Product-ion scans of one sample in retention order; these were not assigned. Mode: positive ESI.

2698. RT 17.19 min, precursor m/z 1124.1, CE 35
++++ > 50 % | 1049.4; 880.7; 666.3; 978.0
+++ 20–50 % | 995.5

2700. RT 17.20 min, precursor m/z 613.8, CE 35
++++ > 50 % | 427.4; 497.5; 567.3; 496.3; 576.1; 450.8
+++ 20–50 % | 577.1; 578.2; 466.4; 468.5; 483.2; 501.3; 458.4; 416.2

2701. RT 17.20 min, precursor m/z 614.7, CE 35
++++ > 50 % | 496.1; 497.3; 578.2; 551.5
+++ 20–50 % | 441.2; 554.4; 447.1; 556.2; 499.0; 345.0; 467.1; 451.0; 373.1
++ 5–20 % | 568.8

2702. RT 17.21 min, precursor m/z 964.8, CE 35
++++ > 50 % | 820.1; 257.0
+++ 20–50 % | 964.8

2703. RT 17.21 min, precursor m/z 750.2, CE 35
++++ > 50 % | 696.4; 618.3
+++ 20–50 % | 692.2; 632.7; 469.9; 583.5; 608.8; 647.0
++ 5–20 % | 601.1; 713.9

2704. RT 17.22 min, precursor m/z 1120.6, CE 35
++++ > 50 % | 922.1; 1102.7; 789.7

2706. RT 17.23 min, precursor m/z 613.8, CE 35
++++ > 50 % | 495.0
+++ 20–50 % | 487.0; 481.9; 529.3; 464.4; 545.1; 553.3; 554.5; 483.2; 337.4; 463.1; 496.8; 525.3; 318.4

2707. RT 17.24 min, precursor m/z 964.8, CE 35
++++ > 50 % | 847.9; 907.3; 846.4
+++ 20–50 % | 948.0; 805.7; 949.9; 904.7; 920.9

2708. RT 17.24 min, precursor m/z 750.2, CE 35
++++ > 50 % | 690.0; 692.1; 750.0
+++ 20–50 % | 714.2; 704.1; 452.1; 705.4; 732.0
++ 5–20 % | 421.3; 739.3; 518.3; 686.2; 542.9; 706.2

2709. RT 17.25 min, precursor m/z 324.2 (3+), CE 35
++++ > 50 % | 268.1
++ 5–20 % | 225.1

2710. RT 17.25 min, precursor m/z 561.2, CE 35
++++ > 50 % | 543.3
+++ 20–50 % | 340.2
++ 5–20 % | 471.4; 460.3; 453.2; 488.1; 265.7; 489.6; 244.0
+ ≤ 5 % | 250.0; 430.1

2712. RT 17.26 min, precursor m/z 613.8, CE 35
++++ > 50 % | 577.8; 576.4; 466.9
+++ 20–50 % | 567.6; 495.4; 554.3; 265.2; 594.2; 498.2; 556.2
++ 5–20 % | 598.4; 412.4; 555.0; 315.9

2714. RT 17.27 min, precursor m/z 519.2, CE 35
++++ > 50 % | 401.3; 501.2; 373.2; 376.2; 370.1; 422.4
+++ 20–50 % | 419.3; 391.2; 354.3; 315.2; 471.3; 447.2; 461.2; 475.3

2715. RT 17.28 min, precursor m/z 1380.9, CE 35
++++ > 50 % | 1066.5; 582.0
+++ 20–50 % | 1267.3

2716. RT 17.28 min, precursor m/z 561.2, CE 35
++++ > 50 % | 543.2; 340.2
+++ 20–50 % | 460.3; 471.3
++ 5–20 % | 489.2; 358.3; 443.3
+ ≤ 5 % | 453.2; 250.1; 456.0; 244.1

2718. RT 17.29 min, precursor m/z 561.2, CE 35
++++ > 50 % | 543.4; 340.2
+++ 20–50 % | 460.2; 471.3; 489.2
++ 5–20 % | 544.4; 443.1; 358.2; 244.1; 432.2
+ ≤ 5 % | 461.5; 501.2; 515.5

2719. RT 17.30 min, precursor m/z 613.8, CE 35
++++ > 50 % | 556.0; 569.3; 596.3; 496.2; 497.9; 553.8; 496.9; 576.8
+++ 20–50 % | 408.2; 484.4; 543.2; 458.4; 576.1; 462.1

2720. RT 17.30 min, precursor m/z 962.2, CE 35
++++ > 50 % | 921.3; 763.3

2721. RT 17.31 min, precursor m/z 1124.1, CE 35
++++ > 50 % | 1081.8; 1044.3
+++ 20–50 % | 649.6; 959.9; 1124.0; 792.3
++ 5–20 % | 793.0; 1007.8

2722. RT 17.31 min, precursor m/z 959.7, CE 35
++++ > 50 % | 902.1; 760.9; 813.4; 676.5; 689.1; 842.9
+++ 20–50 % | 759.0; 920.8

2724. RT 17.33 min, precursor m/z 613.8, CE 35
++++ > 50 % | 498.2; 556.1; 577.1; 495.1
+++ 20–50 % | 476.6; 321.2; 468.0; 481.6; 575.9; 464.1; 496.0; 555.1; 540.1; 474.1

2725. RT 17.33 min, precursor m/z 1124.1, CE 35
++++ > 50 % | 363.5
+++ 20–50 % | 1006.3

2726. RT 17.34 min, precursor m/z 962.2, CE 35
++++ > 50 % | 734.5; 719.6; 928.5
+++ 20–50 % | 943.7; 867.8; 482.2
++ 5–20 % | 868.7

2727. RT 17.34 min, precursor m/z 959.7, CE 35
++++ > 50 % | 487.4; 430.3; 885.1; 546.0
+++ 20–50 % | 902.2

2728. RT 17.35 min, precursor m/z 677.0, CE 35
++++ > 50 % | 510.1; 617.2; 659.0; 319.3; 660.4
+++ 20–50 % | 509.1; 550.2; 500.8; 647.2; 592.4
++ 5–20 % | 536.2; 522.5; 345.5; 366.3

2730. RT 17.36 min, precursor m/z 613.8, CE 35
++++ > 50 % | 448.2; 533.7; 567.4; 575.4
+++ 20–50 % | 451.2; 393.5; 562.3; 493.5; 578.2; 409.6; 556.0; 577.2; 483.1; 538.0

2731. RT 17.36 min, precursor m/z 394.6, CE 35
++++ > 50 % | 377.2; 275.9; 304.1; 330.3
+++ 20–50 % | 305.2; 376.1; 359.0; 337.7; 293.5; 230.2; 331.2; 348.5; 297.1; 262.1

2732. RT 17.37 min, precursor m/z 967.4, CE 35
++++ > 50 % | 851.8
+++ 20–50 % | 851.2; 816.2

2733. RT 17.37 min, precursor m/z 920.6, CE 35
++++ > 50 % | 539.3; 875.2
+++ 20–50 % | 304.7; 840.1

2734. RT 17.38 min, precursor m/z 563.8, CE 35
++++ > 50 % | 340.3; 446.1; 545.1; 450.9; 462.7; 528.2; 371.2; 474.0; 268.3; 472.6
+++ 20–50 % | 505.5; 399.1; 417.8; 270.4

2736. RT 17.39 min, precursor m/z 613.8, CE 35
++++ > 50 % | 496.0; 449.1; 566.2; 498.4; 578.0; 572.1
+++ 20–50 % | 427.5; 353.1; 480.2; 497.3; 533.7

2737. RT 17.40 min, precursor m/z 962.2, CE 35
++++ > 50 % | 903.5; 897.0

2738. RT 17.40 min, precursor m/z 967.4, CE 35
++++ > 50 % | 758.3; 928.6
+++ 20–50 % | 909.4; 429.8; 781.5; 663.4

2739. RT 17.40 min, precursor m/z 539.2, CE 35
++++ > 50 % | 521.1; 318.2
++ 5–20 % | 522.4; 481.3; 503.0; 392.1; 422.0; 365.4; 421.3; 387.2
+ ≤ 5 % | 410.9; 493.0

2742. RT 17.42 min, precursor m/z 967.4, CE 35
++++ > 50 % | 428.7; 852.0
+++ 20–50 % | 851.2; 377.2; 949.4; 931.1; 780.1

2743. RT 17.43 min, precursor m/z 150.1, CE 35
++++ > 50 % | 132.9
+++ 20–50 % | 103.9

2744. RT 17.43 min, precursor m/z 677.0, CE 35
++++ > 50 % | 607.3; 430.3; 376.2; 510.1; 364.4
+++ 20–50 % | 639.0; 623.4; 647.5; 337.0; 565.7; 537.2; 660.1; 531.5; 638.2

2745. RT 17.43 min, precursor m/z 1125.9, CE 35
++++ > 50 % | 1073.0
+++ 20–50 % | 1029.0; 1061.2; 1003.0
++ 5–20 % | 1041.0

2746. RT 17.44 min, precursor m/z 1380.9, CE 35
++++ > 50 % | 1254.2
+++ 20–50 % | 658.6

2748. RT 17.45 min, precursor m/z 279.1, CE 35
++++ > 50 % | 150.0
+++ 20–50 % | 262.2
++ 5–20 % | 133.0; 233.0; 115.9
+ ≤ 5 % | 104.0

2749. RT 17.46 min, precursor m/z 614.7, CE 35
++++ > 50 % | 601.0; 569.0
+++ 20–50 % | 322.7

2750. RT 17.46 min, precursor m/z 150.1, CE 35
++++ > 50 % | 133.0
+++ 20–50 % | 103.9

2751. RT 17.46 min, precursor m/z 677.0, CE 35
++++ > 50 % | 658.6; 561.3; 570.7; 638.3; 512.1
+++ 20–50 % | 618.9; 557.1; 551.2; 639.1; 659.7; 536.1; 353.3; 587.3; 613.0

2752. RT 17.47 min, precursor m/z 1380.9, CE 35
++++ > 50 % | 1299.7
+++ 20–50 % | 785.0
++ 5–20 % | 876.3

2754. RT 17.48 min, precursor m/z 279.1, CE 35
++++ > 50 % | 150.0
++ 5–20 % | 262.2; 132.9; 261.2; 233.0; 115.9; 136.1

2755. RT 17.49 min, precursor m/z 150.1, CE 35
++++ > 50 % | 132.9
+++ 20–50 % | 104.0

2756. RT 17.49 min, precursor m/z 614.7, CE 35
++++ > 50 % | 498.3; 497.5; 557.4; 546.0; 569.3
+++ 20–50 % | 449.1; 578.9; 555.0; 578.1; 568.3; 547.5; 596.1; 596.9; 231.9

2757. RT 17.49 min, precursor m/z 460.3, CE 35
++++ > 50 % | 370.1; 422.1; 401.9; 343.3
+++ 20–50 % | 443.1; 424.4; 363.4

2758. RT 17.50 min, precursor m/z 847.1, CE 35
++++ > 50 % | 828.4; 731.2
+++ 20–50 % | 829.1; 808.9
++ 5–20 % | 789.0

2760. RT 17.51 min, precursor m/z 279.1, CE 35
++++ > 50 % | 150.0
+++ 20–50 % | 262.2
++ 5–20 % | 132.9; 233.0; 261.2
+ ≤ 5 % | 204.9; 104.0

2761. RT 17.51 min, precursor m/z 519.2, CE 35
++++ > 50 % | 401.1; 451.3
+++ 20–50 % | 373.1; 369.6; 300.3

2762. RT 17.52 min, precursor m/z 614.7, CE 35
++++ > 50 % | 575.9; 483.0; 526.2; 566.1; 577.7
+++ 20–50 % | 538.5; 498.2; 514.2; 477.4; 472.0; 537.0; 191.0
++ 5–20 % | 497.1; 496.0

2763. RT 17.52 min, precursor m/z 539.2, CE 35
++++ > 50 % | 318.1; 521.1
++ 5–20 % | 336.1; 502.8; 393.3; 353.2; 493.2; 402.6; 413.3

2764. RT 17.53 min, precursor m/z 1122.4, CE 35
++++ > 50 % | 990.0
+++ 20–50 % | 878.0; 890.4
++ 5–20 % | 778.4; 535.2; 865.0; 872.8
+ ≤ 5 % | 991.1

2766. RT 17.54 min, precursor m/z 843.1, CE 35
++++ > 50 % | 826.7
+++ 20–50 % | 747.1; 806.5
++ 5–20 % | 797.0; 825.2

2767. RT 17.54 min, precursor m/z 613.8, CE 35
++++ > 50 % | 498.1; 554.4; 500.8; 568.2; 465.3
+++ 20–50 % | 578.1; 549.3; 485.2; 448.1; 553.8
++ 5–20 % | 539.2; 495.8; 426.2; 540.4

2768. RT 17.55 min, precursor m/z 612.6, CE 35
++++ > 50 % | 555.0; 446.8; 497.3; 576.2; 494.4
+++ 20–50 % | 466.2; 368.0; 496.1; 509.1; 472.3; 426.2; 432.7; 574.6; 550.9

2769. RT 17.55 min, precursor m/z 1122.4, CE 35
++++ > 50 % | 990.2; 890.5; 1020.5
+++ 20–50 % | 766.2
++ 5–20 % | 311.9; 970.4; 706.5; 405.7; 1077.8

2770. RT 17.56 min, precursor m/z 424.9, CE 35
++++ > 50 % | 294.2; 307.4; 379.1; 416.2; 309.5; 367.7; 306.5; 252.9; 288.3; 406.0; 366.4
+++ 20–50 % | 293.2; 380.0; 276.3

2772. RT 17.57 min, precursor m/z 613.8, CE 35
++++ > 50 % | 556.1; 313.4
+++ 20–50 % | 467.4; 493.5; 554.4; 517.2
++ 5–20 % | 529.1; 546.2; 202.3

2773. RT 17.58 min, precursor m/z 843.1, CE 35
++++ > 50 % | 497.7

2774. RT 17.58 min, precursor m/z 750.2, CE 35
++++ > 50 % | 692.2; 714.3; 638.6; 509.2; 678.2
+++ 20–50 % | 686.1; 455.5; 538.0; 543.4; 619.1; 704.3; 632.0
++ 5–20 % | 518.2; 522.1

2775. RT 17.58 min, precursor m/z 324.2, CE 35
++++ > 50 % | 268.2

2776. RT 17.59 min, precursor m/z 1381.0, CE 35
++++ > 50 % | 998.0; 1004.2

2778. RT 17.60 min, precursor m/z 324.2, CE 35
++++ > 50 % | 268.2

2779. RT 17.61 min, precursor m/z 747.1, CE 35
++++ > 50 % | 689.2
+++ 20–50 % | 709.2; 582.9; 728.5; 710.8

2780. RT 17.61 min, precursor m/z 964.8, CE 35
++++ > 50 % | 891.6; 904.7; 941.6; 462.5
+++ 20–50 % | 388.7; 548.1; 947.1

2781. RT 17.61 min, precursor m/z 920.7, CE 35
++++ > 50 % | 845.5
+++ 20–50 % | 847.7; 789.1; 786.8
++ 5–20 % | 647.9; 690.1; 884.0; 874.2; 773.2; 862.8; 800.9

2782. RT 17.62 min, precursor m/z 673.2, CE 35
++++ > 50 % | 655.5; 585.1; 568.2; 511.4; 614.7
+++ 20–50 % | 505.1; 577.2; 503.8

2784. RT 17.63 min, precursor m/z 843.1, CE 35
++++ > 50 % | 768.2; 802.7; 632.2
+++ 20–50 % | 711.1; 237.4; 604.3

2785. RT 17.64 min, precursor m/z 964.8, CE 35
++++ > 50 % | 868.6; 305.6; 564.3

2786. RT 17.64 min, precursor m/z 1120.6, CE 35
++++ > 50 % | 1009.6; 1102.1
+++ 20–50 % | 990.2; 936.4; 933.1

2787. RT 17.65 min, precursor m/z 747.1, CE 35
++++ > 50 % | 710.8
+++ 20–50 % | 711.6; 586.2

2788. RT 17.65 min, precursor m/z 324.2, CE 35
++++ > 50 % | 268.2
++ 5–20 % | 212.2

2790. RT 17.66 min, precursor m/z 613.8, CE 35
++++ > 50 % | 496.2; 567.7; 509.7
+++ 20–50 % | 155.2; 575.2; 445.6; 164.1; 523.2
++ 5–20 % | 424.6; 300.8

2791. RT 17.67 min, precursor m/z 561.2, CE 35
++++ > 50 % | 543.3; 340.1
+++ 20–50 % | 471.3; 460.3
++ 5–20 % | 489.3; 548.6; 524.7; 443.1; 358.2; 499.2
+ ≤ 5 % | 503.2; 244.1

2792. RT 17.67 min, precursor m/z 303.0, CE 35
++++ > 50 % | 261.9; 185.0
+++ 20–50 % | 214.7
++ 5–20 % | 257.2; 284.9; 279.6; 258.8; 186.9; 217.9; 259.4; 200.3; 213.1
+ ≤ 5 % | 252.2; 201.1

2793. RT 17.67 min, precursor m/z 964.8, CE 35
++++ > 50 % | 904.5; 947.1; 814.8; 681.6
+++ 20–50 % | 833.8; 817.7; 914.7; 918.5; 964.9; 926.4; 684.0; 707.5; 846.6
++ 5–20 % | 772.1

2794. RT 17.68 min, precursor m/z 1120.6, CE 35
++++ > 50 % | 1058.3
+++ 20–50 % | 1061.9

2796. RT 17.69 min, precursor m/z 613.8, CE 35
++++ > 50 % | 508.3; 596.5; 576.9; 578.3
+++ 20–50 % | 356.1; 498.3; 501.2; 585.0; 483.3; 580.8; 375.4; 426.8; 476.5; 422.2

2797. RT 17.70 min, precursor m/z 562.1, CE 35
++++ > 50 % | 543.3; 340.3
++ 5–20 % | 544.2; 489.4; 460.4; 341.2; 358.4; 244.1; 471.3; 490.4
+ ≤ 5 % | 472.3; 430.9; 268.1; 525.9

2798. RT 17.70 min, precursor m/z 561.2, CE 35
++++ > 50 % | 543.4; 340.2
+++ 20–50 % | 460.2
++ 5–20 % | 471.2; 525.1; 489.3; 542.7; 358.3; 515.9; 544.3; 443.2; 431.1; 501.5
+ ≤ 5 % | 490.4

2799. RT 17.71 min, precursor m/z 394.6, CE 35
++++ > 50 % | 376.2; 276.0; 348.9; 358.0; 263.0; 304.5; 313.2
+++ 20–50 % | 365.9; 287.8; 286.8; 383.0; 358.9; 221.8; 277.1

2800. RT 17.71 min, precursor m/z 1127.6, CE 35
++++ > 50 % | 850.1; 369.9; 1070.7
+++ 20–50 % | 1011.5

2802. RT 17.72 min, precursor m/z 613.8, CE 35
++++ > 50 % | 464.6; 590.0
+++ 20–50 % | 538.1; 479.9; 550.5; 361.0; 468.2; 534.1; 577.7; 566.9; 560.1
++ 5–20 % | 434.4; 482.3; 483.0

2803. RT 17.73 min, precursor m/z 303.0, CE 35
++++ > 50 % | 261.8; 184.9
+++ 20–50 % | 214.8; 217.8
++ 5–20 % | 285.1; 258.7; 257.5

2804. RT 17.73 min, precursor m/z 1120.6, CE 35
++++ > 50 % | 380.7; 1082.9
+++ 20–50 % | 517.3; 1061.8

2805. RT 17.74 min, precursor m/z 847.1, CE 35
++++ > 50 % | 729.2; 749.8

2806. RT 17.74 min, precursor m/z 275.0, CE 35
++++ > 50 % | 233.9
+++ 20–50 % | 257.0
++ 5–20 % | 185.0; 230.9; 245.1; 187.0

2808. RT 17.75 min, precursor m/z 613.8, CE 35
++++ > 50 % | 509.5; 567.1; 590.6; 497.9; 526.1; 567.8; 463.9; 494.9; 508.2; 455.6; 574.9; 430.5; 524.9
+++ 20–50 % | 490.0

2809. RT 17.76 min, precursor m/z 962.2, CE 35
++++ > 50 % | 591.7; 720.7; 616.7; 916.1

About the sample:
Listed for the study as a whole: food metagenome, blank sample
MS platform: LTQ-FT (Thermo Fisher Scientific)
Run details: organism: food metagenome; food: Cheese (Parmesan)
Study: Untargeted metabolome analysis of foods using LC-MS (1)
